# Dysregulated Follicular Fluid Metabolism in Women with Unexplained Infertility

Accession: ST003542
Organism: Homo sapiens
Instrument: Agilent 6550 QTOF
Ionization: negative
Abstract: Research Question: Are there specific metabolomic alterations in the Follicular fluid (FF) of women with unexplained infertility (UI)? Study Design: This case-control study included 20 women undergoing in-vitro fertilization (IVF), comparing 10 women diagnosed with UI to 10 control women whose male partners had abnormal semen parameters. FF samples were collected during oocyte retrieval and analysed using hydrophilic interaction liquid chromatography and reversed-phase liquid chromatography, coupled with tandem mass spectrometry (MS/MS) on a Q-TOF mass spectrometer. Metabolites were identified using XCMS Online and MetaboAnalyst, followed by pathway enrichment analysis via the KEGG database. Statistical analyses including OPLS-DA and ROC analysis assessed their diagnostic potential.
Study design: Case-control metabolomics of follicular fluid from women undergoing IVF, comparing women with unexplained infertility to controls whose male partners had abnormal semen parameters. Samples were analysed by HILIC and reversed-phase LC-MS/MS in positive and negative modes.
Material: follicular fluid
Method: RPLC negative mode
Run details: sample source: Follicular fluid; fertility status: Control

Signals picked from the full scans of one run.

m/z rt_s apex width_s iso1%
953.0240 815 2.2e3 296 -
574.8075 815 1.3e3 52 -
817.0182 817 2.9e3 293 -
923.0228 817 2.4e3 291 -
162.0178 817 1.5e3 25 -
917.0229 818 2.4e3 288 -
905.0216 818 2.4e3 262 -
955.0245 818 2.2e3 296 -
945.0209 828 2.3e3 291 -
260.7787 828 1.9e3 22 -
871.0194 830 2.8e3 299 -
369.1248 830 1.4e3 130 -
176.9961 836 2.8e3 258 -
266.7985 837 2.6e3 63 -
901.0204 837 2.5e3 299 -
206.9964 837 2.3e3 18 -
195.0034 837 1.8e3 16 -
841.0189 840 2.8e3 295 -
919.0219 840 2.5e3 198 -
669.4552 842 1.2e3 43 -
132.9895 846 2.5e3 276 -
381.2298 846 1.4e3 41 -
546.8364 847 1.4e3 23 -
879.0208 848 2.5e3 291 -
979.0250 848 2.1e3 293 -
821.0188 849 2.8e3 258 -
849.0180 849 2.8e3 296 -
150.8854 849 2.8e3 242 -
977.0254 849 2.3e3 294 -
104.9944 849 1.4e3 24 -
995.0235 853 2.1e3 288 -
797.0167 857 2.8e3 296 -
981.0255 857 2.1e3 287 -
373.0786 858 2.1e3 221 -
949.0247 863 2.2e3 295 -
943.0235 867 2.4e3 293 -
210.8401 867 1.8e3 187 -
251.0893 867 1.3e3 45 -
140.9164 867 1.3e3 53 -
835.0185 868 2.8e3 299 -
